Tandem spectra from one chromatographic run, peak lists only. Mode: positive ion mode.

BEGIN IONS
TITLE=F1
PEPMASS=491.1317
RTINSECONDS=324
334.0945 999
149.0586 161
105.0317 120
475.1041 76
335.0970 73
249.0417 41
371.0775 39
160.9869 23
267.0526 22
476.1070 22
END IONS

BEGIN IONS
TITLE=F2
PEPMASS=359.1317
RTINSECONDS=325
149.0582 999
163.0737 548
105.0319 444
150.0610 98
164.0777 88
357.1089 56
106.0363 53
END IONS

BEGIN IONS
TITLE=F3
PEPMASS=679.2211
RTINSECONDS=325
365.1343 999
337.1035 617
366.1373 246
338.1070 121
367.1407 90
266.1611 45
339.1074 34
163.0800 28
174.0856 28
423.2505 28
END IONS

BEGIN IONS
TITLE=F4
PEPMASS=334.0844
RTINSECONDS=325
149.0582 999
105.0328 128
150.0614 100
315.1215 75
316.1244 22
END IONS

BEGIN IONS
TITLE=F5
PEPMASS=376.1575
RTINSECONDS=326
149.0581 999
105.0328 181
150.0618 139
106.0330 69
337.1009 60
163.0742 36
356.3150 34
343.2612 32
149.1405 29
239.1329 26
END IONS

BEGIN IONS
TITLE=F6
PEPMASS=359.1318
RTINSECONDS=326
163.0737 999
149.0588 552
105.0317 496
343.2483 57
164.0777 49
317.1407 47
265.2140 41
321.1125 36
95.0837 32
149.0216 32
END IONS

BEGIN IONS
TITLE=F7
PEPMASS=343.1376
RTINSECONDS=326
163.0746 999
105.0317 460
164.0757 221
106.0350 98
149.0566 94
327.0743 69
202.0314 54
109.0991 53
271.2387 51
313.6663 51
END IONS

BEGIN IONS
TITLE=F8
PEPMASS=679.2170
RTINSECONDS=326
365.1343 999
337.1036 486
366.1358 232
338.1071 229
367.1437 66
339.1116 59
277.2209 47
175.0708 38
164.0769 35
105.0322 32
END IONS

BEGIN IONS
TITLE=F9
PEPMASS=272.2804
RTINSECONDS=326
270.3123 999
267.0508 652
173.1400 530
202.8886 530
191.1827 510
196.0933 489
111.0787 469
149.1284 469
179.1401 428
242.2451 428
END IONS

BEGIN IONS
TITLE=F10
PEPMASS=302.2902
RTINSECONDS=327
284.2928 999
285.2962 455
240.2650 90
254.2833 90
266.2809 85
267.2729 71
95.0829 66
286.2850 52
282.1650 49
249.2574 47
END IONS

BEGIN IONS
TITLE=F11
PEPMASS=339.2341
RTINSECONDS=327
337.1027 999
337.2340 27
163.0723 27
105.0322 24
END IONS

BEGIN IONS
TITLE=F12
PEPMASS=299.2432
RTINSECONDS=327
284.2921 999
105.0316 226
281.2427 192
240.2710 186
253.2516 160
177.0884 155
263.2339 152
266.2803 128
257.2436 125
109.1011 120
END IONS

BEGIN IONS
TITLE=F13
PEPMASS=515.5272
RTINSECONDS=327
258.2773 999
259.2801 120
293.2083 63
329.2035 63
337.1100 50
260.2854 46
404.6529 46
249.1193 44
455.1746 42
463.3080 42
END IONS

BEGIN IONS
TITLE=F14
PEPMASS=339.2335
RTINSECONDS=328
337.1023 999
163.0728 89
337.2357 28
230.0917 24
105.0260 22
247.1243 22
247.1493 22
310.1198 22
106.0513 21
151.0598 21
END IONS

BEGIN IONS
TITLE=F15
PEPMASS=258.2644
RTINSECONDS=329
163.0737 999
240.2677 628
241.2711 320
164.0774 308
117.0941 295
105.0336 282
239.1603 243
237.2333 211
203.1710 179
129.0199 173
END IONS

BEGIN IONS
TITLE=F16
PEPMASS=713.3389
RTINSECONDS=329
495.2526 999
273.1685 865
441.2027 671
201.1138 582
269.1535 552
178.9989 447
402.2144 432
105.0280 403
257.1706 403
413.2524 403
END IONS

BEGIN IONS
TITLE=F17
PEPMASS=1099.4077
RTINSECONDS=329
859.3547 999
221.1241 749
739.3254 749
919.3977 731
860.3768 696
217.0956 678
418.2589 678
799.3502 660
1096.5029 660
1094.4645 607
END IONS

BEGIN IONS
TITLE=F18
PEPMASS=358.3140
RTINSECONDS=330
163.0733 999
105.0318 312
322.3090 226
164.0782 100
323.3105 72
294.0564 45
256.2560 42
293.0449 39
305.3174 39
292.2984 36
END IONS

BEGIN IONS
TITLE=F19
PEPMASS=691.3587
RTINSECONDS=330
273.1667 999
673.3762 817
401.2148 652
601.3221 628
473.2719 546
111.0423 476
201.1084 430
674.3777 360
474.2755 261
602.3261 182
END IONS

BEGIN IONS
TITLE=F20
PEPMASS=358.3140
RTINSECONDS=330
163.0736 999
105.0313 311
322.3068 106
106.0360 72
164.0772 67
292.2928 41
320.1570 31
355.9420 29
177.0968 27
158.0441 26
END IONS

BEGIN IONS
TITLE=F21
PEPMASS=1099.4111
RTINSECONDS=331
799.3560 999
117.0682 698
859.3671 698
739.3275 682
131.0831 603
357.2164 571
417.2475 571
145.1060 476
91.0522 460
221.1392 460
END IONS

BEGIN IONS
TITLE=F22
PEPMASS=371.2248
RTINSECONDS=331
171.0990 999
127.1097 791
227.1258 764
189.1092 704
128.1182 349
285.0239 302
109.0989 288
125.0945 228
369.2501 228
143.1047 194
END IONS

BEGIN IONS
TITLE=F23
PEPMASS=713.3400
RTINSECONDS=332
711.4048 999
237.1557 913
377.8751 885
245.1311 799
359.2014 799
445.2061 771
458.0587 771
488.3506 771
201.1127 742
321.2107 742
END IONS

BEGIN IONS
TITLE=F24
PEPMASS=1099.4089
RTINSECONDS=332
679.3037 999
979.4166 835
417.2347 819
245.1237 721
800.3578 688
1039.4382 688
143.0830 655
919.3905 622
181.0974 606
231.1362 573
END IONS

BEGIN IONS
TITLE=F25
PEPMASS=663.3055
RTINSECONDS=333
365.1338 999
337.1006 866
366.1315 437
338.1089 348
355.2170 318
416.2403 266
454.2922 266
278.1613 237
643.3926 237
399.2264 229
END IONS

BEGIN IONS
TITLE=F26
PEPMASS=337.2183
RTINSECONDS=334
300.2641 999
212.1297 840
264.2398 749
185.0121 681
176.1534 635
99.0736 567
295.1926 567
299.2990 567
155.1383 545
196.1013 545
END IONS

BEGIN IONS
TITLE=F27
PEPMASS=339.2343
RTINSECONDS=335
337.1030 999
163.0727 74
257.2459 55
337.2325 54
105.0326 42
151.0818 41
239.1201 36
279.1905 36
133.1008 32
230.1913 31
END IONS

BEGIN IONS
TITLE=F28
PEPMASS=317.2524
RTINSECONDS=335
149.0581 999
105.0316 369
177.0912 250
297.2948 151
106.0370 122
150.0614 122
263.2327 96
279.2303 93
281.2379 90
253.2533 85
END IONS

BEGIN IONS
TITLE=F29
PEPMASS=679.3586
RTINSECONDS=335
365.1342 999
337.1028 542
366.1371 360
263.2365 255
355.2812 247
338.1085 178
337.2731 170
163.0587 162
264.2367 125
356.2785 69
END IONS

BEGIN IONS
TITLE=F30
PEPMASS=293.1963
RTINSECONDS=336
277.2133 999
223.1330 844
275.1963 755
151.1108 655
149.0933 644
276.1982 433
253.1804 377
216.1183 366
189.0935 344
207.1336 311
END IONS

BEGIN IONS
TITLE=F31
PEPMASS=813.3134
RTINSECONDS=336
129.0692 999
119.0839 910
143.0809 888
501.2864 888
732.3616 822
251.1759 777
733.3499 755
810.4011 755
181.0968 688
573.2704 688
END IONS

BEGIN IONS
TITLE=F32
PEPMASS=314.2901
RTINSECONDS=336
149.0583 999
296.2926 780
105.0326 523
297.2956 204
150.0610 198
177.0886 163
278.2833 82
178.0965 76
294.2043 76
153.1119 66
END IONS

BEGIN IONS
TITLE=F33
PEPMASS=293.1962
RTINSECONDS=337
151.1114 999
275.1999 328
141.0878 259
149.1323 238
177.1266 222
127.1131 185
258.1924 164
275.0861 164
276.1996 164
134.0589 148
END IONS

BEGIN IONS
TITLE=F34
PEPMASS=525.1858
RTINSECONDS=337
337.0971 999
109.1030 799
165.0871 799
365.1226 742
377.2399 742
384.7155 742
399.2593 742
410.1017 742
428.2263 742
378.1340 713
END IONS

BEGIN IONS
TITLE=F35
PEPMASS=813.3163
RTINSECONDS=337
251.1761 999
145.1012 728
156.0881 585
143.0814 571
187.1192 471
311.1938 471
105.0646 457
193.1032 457
573.2690 457
732.3420 457
END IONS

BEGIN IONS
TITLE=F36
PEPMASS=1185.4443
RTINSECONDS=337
885.3835 999
1182.5529 926
765.3430 720
1005.4269 720
1125.4878 705
1065.4525 690
271.1401 632
825.3666 632
1066.4634 602
143.0809 588
END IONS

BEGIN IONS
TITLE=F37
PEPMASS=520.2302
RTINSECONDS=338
163.0730 999
105.0313 713
221.1145 552
117.0885 391
362.1200 273
121.1005 265
104.1050 224
106.0336 196
252.9210 189
331.1892 189
END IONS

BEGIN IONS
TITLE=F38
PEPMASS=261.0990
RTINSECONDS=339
113.0569 999
111.0785 724
225.1519 724
204.0595 649
153.0934 599
93.0646 575
183.1427 575
216.0977 549
245.2306 549
209.1579 524
END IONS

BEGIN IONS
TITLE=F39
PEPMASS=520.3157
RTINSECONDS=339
184.0720 999
104.1060 902
163.0742 546
117.0897 519
124.9985 468
221.1172 207
337.2702 207
503.3255 199
105.1126 183
164.0793 164
END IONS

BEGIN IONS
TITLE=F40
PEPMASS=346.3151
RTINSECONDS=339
328.3175 999
310.3087 802
163.0739 657
293.2841 196
175.1443 191
329.3209 185
311.3062 163
193.1653 152
164.0752 146
145.0964 135
END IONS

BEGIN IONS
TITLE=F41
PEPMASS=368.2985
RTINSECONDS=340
366.1375 999
307.2612 667
365.1379 262
308.2578 162
106.0843 144
151.1446 144
88.0739 123
330.1628 88
109.0969 85
185.1285 79
END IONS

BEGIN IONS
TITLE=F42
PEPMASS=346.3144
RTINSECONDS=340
163.0741 999
328.3186 584
310.3089 550
105.0324 319
149.0575 299
119.0458 261
329.3242 246
164.0777 232
311.3138 188
204.0455 145
END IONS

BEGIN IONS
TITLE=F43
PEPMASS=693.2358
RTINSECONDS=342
365.1348 999
351.1180 888
366.1370 277
656.4287 196
109.0968 119
691.3936 111
673.2840 104
126.0986 96
133.0985 96
227.1330 96
END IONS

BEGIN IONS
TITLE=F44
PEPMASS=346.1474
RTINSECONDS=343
163.0736 999
149.0582 628
119.0469 263
105.0322 172
150.0600 114
164.0788 114
165.0810 93
219.0949 64
344.3534 56
156.1452 54
END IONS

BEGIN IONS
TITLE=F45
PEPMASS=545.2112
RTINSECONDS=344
272.2189 999
273.2224 301
105.0335 79
274.2236 65
511.3182 44
177.0870 43
337.1013 42
403.2219 35
90.0538 34
99.0835 31
END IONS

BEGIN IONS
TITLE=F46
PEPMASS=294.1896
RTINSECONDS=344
277.1867 999
113.0949 799
181.1598 799
169.0983 771
237.2118 714
164.0894 628
219.2216 628
221.0091 628
253.1835 600
276.1853 600
END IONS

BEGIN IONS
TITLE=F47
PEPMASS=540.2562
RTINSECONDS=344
272.2192 999
177.0895 867
377.1923 428
201.1108 350
178.0914 224
401.2164 206
105.0327 168
378.1962 130
402.2301 128
395.2005 123
END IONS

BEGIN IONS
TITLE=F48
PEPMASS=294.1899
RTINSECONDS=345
275.1930 999
253.1392 913
272.1035 856
107.0857 828
281.6873 799
150.0985 742
279.2335 742
123.1115 714
234.1535 714
109.0968 685
END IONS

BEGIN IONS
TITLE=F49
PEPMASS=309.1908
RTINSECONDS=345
193.1205 999
291.1918 131
194.1232 115
293.2036 115
275.1989 63
249.1410 56
123.0448 52
195.1476 41
215.0178 41
265.2189 40
END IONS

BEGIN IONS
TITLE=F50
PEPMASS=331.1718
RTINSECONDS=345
149.0579 999
105.0317 273
150.0620 105
106.0349 74
313.1681 53
255.2312 46
241.1784 44
298.1891 44
91.0530 42
127.0761 42
END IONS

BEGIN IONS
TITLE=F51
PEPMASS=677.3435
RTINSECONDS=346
365.1348 999
337.1019 508
163.0724 213
366.1362 193
149.0588 140
338.1046 122
343.1502 72
640.4169 72
119.0860 64
333.2050 64
END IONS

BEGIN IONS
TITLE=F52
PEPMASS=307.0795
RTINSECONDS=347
163.0732 999
291.1927 836
292.1936 253
164.0780 200
263.1990 200
171.1046 190
165.0884 143
245.1905 140
273.1816 138
179.1053 118
END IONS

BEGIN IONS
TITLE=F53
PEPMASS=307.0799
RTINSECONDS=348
163.0736 999
291.1922 429
105.0324 167
164.0764 140
153.0894 121
171.0984 120
165.0855 107
292.1966 80
263.1994 66
245.1885 65
END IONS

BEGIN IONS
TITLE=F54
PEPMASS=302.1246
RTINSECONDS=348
163.0740 999
105.0321 245
164.0762 179
106.0365 58
END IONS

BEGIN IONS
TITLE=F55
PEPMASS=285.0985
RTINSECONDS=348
163.0742 999
105.0316 445
164.0779 131
106.0357 51
123.1203 35
165.0824 32
197.1564 24
88.8667 22
181.1892 22
153.1217 21
END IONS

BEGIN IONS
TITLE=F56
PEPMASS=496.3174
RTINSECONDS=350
184.0717 999
104.1059 919
124.9976 515
478.3300 336
337.0997 141
149.0943 138
261.1099 118
185.0663 112
479.3279 99
493.3130 96
END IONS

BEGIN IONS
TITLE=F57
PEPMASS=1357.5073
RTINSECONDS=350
1297.5380 999
1238.5294 687
1298.5452 687
1177.5109 645
1237.5168 614
1353.6241 593
1178.4893 521
1178.5352 385
1299.5734 385
1354.6105 364
END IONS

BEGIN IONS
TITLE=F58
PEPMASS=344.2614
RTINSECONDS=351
163.0726 999
164.0788 353
283.2643 341
105.0318 338
106.0848 119
219.1422 107
284.2682 107
145.0582 83
267.0473 80
149.0627 74
END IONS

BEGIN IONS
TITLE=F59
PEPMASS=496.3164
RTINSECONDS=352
184.0714 999
104.1054 613
478.3276 558
124.9979 523
185.0810 303
261.1110 262
337.1031 234
111.0827 193
105.1075 179
133.0824 179
END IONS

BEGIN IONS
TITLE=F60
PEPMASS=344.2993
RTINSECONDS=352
163.0735 999
105.0324 573
283.2608 317
164.0792 144
106.0861 98
309.1971 80
139.0750 66
160.9870 66
335.1813 59
124.0885 57
END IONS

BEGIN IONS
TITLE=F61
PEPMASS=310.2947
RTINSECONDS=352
280.2966 999
153.0307 557
308.2215 506
277.2063 405
206.0011 354
281.2995 354
175.1469 329
226.0862 329
189.1646 316
265.1856 316
END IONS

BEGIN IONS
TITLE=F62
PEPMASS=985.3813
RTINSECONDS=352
119.0860 999
303.2075 876
105.0718 692
117.0691 614
283.1307 538
194.1020 477
805.3561 477
272.9799 461
565.2851 461
158.1057 446
END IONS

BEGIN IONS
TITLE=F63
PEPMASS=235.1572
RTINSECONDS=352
179.1064 999
233.0788 718
173.0195 408
123.1204 380
217.1542 380
106.0922 366
216.0599 324
206.1667 296
181.1278 267
END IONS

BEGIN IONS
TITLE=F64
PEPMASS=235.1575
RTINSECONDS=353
179.1057 999
233.0758 515
175.1469 388
185.9110 222
219.1686 206
139.1453 198
219.2093 190
105.0341 182
105.0669 182
137.0984 174
END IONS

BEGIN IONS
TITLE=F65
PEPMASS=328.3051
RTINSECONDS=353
310.3076 999
311.3089 286
280.2956 156
149.0558 120
312.3051 94
292.2968 80
267.2649 70
135.1153 66
285.2811 60
307.1682 60
END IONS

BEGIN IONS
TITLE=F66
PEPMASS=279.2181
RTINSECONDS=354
95.0847 999
109.1000 771
137.1299 717
123.1144 638
261.2198 407
181.1225 380
133.0979 357
209.1512 337
135.1153 321
195.1344 298
END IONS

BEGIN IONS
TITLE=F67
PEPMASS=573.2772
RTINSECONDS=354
313.2712 999
365.1354 562
366.1385 272
555.2968 222
314.2712 212
335.0709 128
337.0977 99
553.3348 99
233.0796 97
537.2847 84
END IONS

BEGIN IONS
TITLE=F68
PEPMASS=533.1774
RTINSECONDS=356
362.1252 999
503.1380 237
105.0331 137
363.1253 87
504.1382 82
163.0741 76
364.1319 54
507.1282 47
245.1404 43
263.2368 41
END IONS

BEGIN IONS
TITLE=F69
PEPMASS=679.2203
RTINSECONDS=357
337.1023 999
365.1338 852
338.1059 175
366.1362 154
339.1063 41
367.1402 37
121.0992 33
149.0564 29
163.0746 29
155.0987 25
END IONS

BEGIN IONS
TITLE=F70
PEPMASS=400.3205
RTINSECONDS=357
341.2645 999
144.0971 906
163.0721 648
329.2002 629
105.0341 610
347.2105 610
383.2936 610
209.1175 592
357.1447 574
107.0857 518
END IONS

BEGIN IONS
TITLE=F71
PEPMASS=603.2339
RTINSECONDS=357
365.1342 999
261.1056 671
366.1368 258
367.1372 126
262.1125 97
337.0919 89
177.0836 72
277.0981 67
470.2619 67
125.0182 64
END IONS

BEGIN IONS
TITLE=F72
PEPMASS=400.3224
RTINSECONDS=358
341.2674 999
342.2728 883
320.1252 766
233.0781 674
313.0820 627
347.1887 627
163.0719 604
285.0108 604
278.2180 581
277.2076 534
END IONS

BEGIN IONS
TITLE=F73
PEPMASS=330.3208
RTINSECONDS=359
312.3245 999
149.0582 813
313.3273 228
105.0326 207
294.3123 109
282.3162 87
253.2133 86
109.1019 58
295.3182 55
150.0616 52
END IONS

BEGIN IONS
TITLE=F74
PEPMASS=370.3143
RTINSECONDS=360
309.2781 999
310.2817 671
106.0830 571
368.2845 457
136.1179 400
329.1989 357
205.1546 343
179.1054 328
163.0699 314
171.1002 314
END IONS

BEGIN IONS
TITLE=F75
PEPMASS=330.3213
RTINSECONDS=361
149.0585 999
312.3243 784
279.2301 188
105.0332 183
253.2089 180
313.1852 110
313.3283 110
120.0665 108
314.1966 100
150.0613 93
END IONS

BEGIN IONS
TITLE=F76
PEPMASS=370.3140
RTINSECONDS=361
309.2751 999
353.2562 385
106.0866 323
95.0846 250
163.1485 250
257.1086 250
337.2810 250
195.1364 239
173.1267 229
279.2330 229
END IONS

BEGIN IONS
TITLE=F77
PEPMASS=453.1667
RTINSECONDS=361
177.0893 999
105.0333 310
115.0748 240
178.0963 224
315.1766 166
164.0843 160
133.0870 155
116.0786 144
248.1660 144
173.0273 139
END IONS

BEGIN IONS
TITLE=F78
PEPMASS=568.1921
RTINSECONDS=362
149.0581 999
341.0992 628
193.0836 496
105.0332 253
150.0620 209
342.1043 139
194.0891 69
343.1033 42
386.1253 41
384.3180 39
END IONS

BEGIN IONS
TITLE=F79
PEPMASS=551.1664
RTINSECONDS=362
149.0576 999
193.0845 508
105.0316 291
150.0626 220
191.0946 95
194.0864 95
345.2029 92
347.2339 88
318.0332 85
218.1779 82
END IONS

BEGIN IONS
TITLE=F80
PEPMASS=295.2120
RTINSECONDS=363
179.1408 999
277.2131 481
235.1659 311
149.1293 296
135.1149 292
180.1451 233
121.1021 204
278.2193 185
95.0836 178
119.0838 159
END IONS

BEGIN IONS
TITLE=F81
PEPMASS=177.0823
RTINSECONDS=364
105.0328 999
123.0415 425
106.0351 134
124.0441 51
107.0342 47
135.1153 47
146.0967 44
150.0887 44
159.1156 42
END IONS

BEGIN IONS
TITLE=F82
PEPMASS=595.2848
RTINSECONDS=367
177.0898 999
377.1941 349
273.1682 347
401.2151 327
105.0318 139
178.0934 92
473.2737 87
577.2990 75
402.2181 70
378.1964 65
END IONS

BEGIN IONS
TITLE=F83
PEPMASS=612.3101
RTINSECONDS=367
177.0895 999
377.1940 562
273.1674 447
401.2149 411
577.3003 296
105.0319 248
595.3094 247
402.2170 193
178.0917 189
473.2753 170
END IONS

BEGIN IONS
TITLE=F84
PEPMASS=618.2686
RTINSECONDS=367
105.0311 999
438.3545 463
123.0454 375
600.4117 308
163.0717 272
165.0792 228
439.3524 228
318.1306 213
445.7430 206
474.2109 198
END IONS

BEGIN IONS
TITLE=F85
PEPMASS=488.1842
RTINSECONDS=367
317.1312 999
275.0758 213
457.1743 200
281.1006 166
105.0315 152
338.0421 152
257.0669 139
226.0848 132
329.1196 127
458.1792 123
END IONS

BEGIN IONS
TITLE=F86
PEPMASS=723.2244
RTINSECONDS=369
381.1084 999
382.1101 261
383.1069 115
384.1104 42
362.1281 39
383.3091 26
163.0750 22
END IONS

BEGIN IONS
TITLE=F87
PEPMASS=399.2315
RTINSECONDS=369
163.0739 999
105.0332 341
199.0737 192
271.1500 60
299.1589 55
383.3013 46
164.0732 43
321.2393 41
367.2914 41
380.3372 41
END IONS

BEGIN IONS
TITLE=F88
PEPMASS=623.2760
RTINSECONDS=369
201.1111 999
365.1313 644
621.3581 489
603.3226 466
301.0974 422
605.3660 411
383.0991 377
439.3486 377
607.4095 366
620.3495 333
END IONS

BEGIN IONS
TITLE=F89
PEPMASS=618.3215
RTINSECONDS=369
601.3209 999
438.3593 421
602.3192 323
163.0757 204
111.0434 190
201.1088 190
439.3524 131
456.3647 131
365.1302 110
105.0308 103
END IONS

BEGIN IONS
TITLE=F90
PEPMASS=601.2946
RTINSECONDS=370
365.1339 999
201.1102 416
366.1361 344
163.0755 268
261.1081 224
129.0541 214
105.0301 167
117.0661 148
455.2655 113
262.1086 107
END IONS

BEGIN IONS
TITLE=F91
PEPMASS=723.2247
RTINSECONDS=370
381.1083 999
382.1118 396
365.1279 175
383.1085 147
384.1133 133
515.2393 105
409.2047 102
381.2401 98
687.8845 95
139.1336 91
END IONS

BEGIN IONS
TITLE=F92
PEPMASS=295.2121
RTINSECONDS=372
277.2134 999
151.1096 235
147.1134 126
278.2156 115
107.0840 102
249.2196 99
161.1311 94
241.1902 83
135.1165 77
149.1321 73
END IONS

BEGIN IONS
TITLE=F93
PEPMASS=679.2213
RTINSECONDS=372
365.1341 999
337.1008 517
366.1389 276
338.1043 131
367.1359 53
171.1026 48
189.0906 40
365.2679 35
95.0913 31
601.3090 30
END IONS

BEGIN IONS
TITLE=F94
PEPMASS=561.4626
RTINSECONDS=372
107.0847 999
463.3755 920
261.1097 698
135.1136 682
119.0831 650
307.2662 634
95.0833 491
559.3036 491
368.6983 460
204.0225 444
END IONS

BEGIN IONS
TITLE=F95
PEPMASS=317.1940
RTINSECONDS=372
149.0585 999
245.2251 362
177.0896 306
105.0332 235
150.0606 186
165.1223 139
225.1841 114
135.1145 90
203.1828 90
273.1406 84
END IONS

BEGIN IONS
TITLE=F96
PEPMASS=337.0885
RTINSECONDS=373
335.1224 999
227.1637 91
245.2245 79
296.1773 79
297.1690 79
321.1787 79
335.0174 79
335.0829 79
334.0429 73
335.2235 73
END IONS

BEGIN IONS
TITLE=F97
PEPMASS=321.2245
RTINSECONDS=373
263.2342 999
245.2223 437
297.0595 375
303.2259 354
204.9979 343
258.1841 291
305.2513 271
155.0591 239
167.9988 229
193.1530 229
END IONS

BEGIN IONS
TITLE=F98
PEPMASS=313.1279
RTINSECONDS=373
149.0217 999
149.0579 348
91.0533 329
105.0330 249
177.0887 99
92.0541 96
121.0257 84
263.2339 61
150.0249 57
205.0861 52
END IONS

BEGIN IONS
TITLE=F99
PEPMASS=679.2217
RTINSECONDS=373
365.1344 999
366.1367 421
337.1031 334
338.1092 63
367.1403 50
335.1180 30
337.1979 27
367.2495 23
379.1473 23
279.1919 22
END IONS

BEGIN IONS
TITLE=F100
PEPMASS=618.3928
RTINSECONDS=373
438.3555 999
321.2376 642
439.3571 536
335.1210 286
600.4041 218
456.3612 212
337.1029 150
138.0881 147
601.4125 136
261.1112 133
END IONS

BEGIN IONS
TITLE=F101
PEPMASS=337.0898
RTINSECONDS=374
335.1226 999
108.0878 78
124.0840 78
151.0987 72
267.1250 69
244.9629 66
335.2115 66
319.6767 63
142.9799 60
316.0081 57
END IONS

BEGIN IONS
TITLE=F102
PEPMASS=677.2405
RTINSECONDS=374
365.1331 999
337.1023 276
366.1359 212
163.0729 76
343.1526 48
360.1868 41
338.1040 39
674.4824 29
367.1306 28
344.1548 25
END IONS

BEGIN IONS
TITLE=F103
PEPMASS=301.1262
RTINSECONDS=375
177.0891 999
285.2733 973
193.0893 717
247.1271 692
159.1107 641
178.0963 641
189.0140 615
264.2311 615
283.1706 615
299.0581 615
END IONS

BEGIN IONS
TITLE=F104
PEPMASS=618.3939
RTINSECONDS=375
438.3547 999
337.1030 461
138.0897 432
600.4088 399
456.3651 353
439.3603 218
321.2360 172
601.4081 152
420.3444 123
338.1047 121
END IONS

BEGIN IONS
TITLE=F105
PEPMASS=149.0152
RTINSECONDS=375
121.0276 999
105.0318 833
122.0241 255
106.0348 233
147.1125 233
132.0032 211
END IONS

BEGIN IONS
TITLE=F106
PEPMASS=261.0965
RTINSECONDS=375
245.2237 999
165.1666 806
192.1649 806
223.1065 806
117.0961 774
149.1298 774
113.0568 709
93.0723 677
119.0143 677
239.1170 677
END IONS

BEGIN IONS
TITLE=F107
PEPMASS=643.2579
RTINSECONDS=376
365.1334 999
366.1371 402
640.4045 109
344.3471 106
367.1401 92
641.4083 82
163.0769 50
125.0572 47
153.0970 47
607.4480 47
END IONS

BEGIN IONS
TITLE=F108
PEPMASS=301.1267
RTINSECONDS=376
105.0324 999
177.0866 602
178.0938 587
201.1814 367
109.1051 353
147.1150 338
257.1407 338
291.9768 338
189.0004 323
197.1551 323
END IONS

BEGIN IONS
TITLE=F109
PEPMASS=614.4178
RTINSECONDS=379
337.1036 999
338.1060 151
596.4043 102
301.1371 100
577.3870 99
317.2025 69
157.1008 67
595.3970 63
227.1957 61
581.3578 61
END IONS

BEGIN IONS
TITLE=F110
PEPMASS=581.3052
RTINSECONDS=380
417.2348 999
432.7154 920
265.1661 841
437.1841 762
227.1906 736
249.1881 736
317.1863 736
425.0275 736
546.4022 736
308.1656 657
END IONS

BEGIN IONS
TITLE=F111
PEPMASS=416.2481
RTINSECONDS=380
319.2809 999
151.0949 133
320.2856 117
414.2593 65
169.1889 48
177.0994 48
133.0833 43
227.1337 42
321.2889 42
106.0738 39
END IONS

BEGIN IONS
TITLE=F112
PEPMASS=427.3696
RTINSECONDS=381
324.3240 999
325.3273 194
326.3284 32
END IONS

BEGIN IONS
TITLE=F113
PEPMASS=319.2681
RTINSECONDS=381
133.0831 999
317.2017 588
260.0723 529
242.1272 490
299.2199 470
99.0776 451
208.1124 451
301.1489 451
303.1464 451
305.2408 451
END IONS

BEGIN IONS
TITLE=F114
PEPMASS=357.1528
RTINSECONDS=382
163.0736 999
177.0890 292
105.0325 290
119.0480 94
355.2807 79
178.0912 48
350.6951 31
91.0505 30
105.0748 30
163.1484 30
END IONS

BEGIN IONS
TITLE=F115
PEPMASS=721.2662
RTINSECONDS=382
379.1486 999
365.1333 483
366.1392 169
380.1533 128
105.0314 93
538.3871 85
577.3141 80
381.1110 65
205.1088 61
718.4548 61
END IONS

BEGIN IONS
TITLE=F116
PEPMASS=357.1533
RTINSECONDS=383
163.0731 999
177.0897 389
338.3394 317
105.0321 225
119.0470 151
355.2743 86
164.0784 79
291.0452 63
355.1076 53
178.0969 51
END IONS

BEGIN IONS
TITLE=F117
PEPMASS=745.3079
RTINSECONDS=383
177.0902 999
379.1474 912
105.0318 737
378.1972 475
201.1089 437
369.1502 425
579.3032 425
380.7015 387
125.0972 362
711.4641 362
END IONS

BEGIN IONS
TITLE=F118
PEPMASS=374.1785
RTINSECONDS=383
163.0739 999
177.0895 607
119.0487 439
105.0305 270
178.0970 230
372.3423 196
355.0935 138
372.2650 132
192.1457 98
329.1913 91
END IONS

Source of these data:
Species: Homo sapiens
MS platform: maXis
Preparation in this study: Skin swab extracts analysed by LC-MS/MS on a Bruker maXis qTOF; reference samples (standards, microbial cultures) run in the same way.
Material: skin swab
Title: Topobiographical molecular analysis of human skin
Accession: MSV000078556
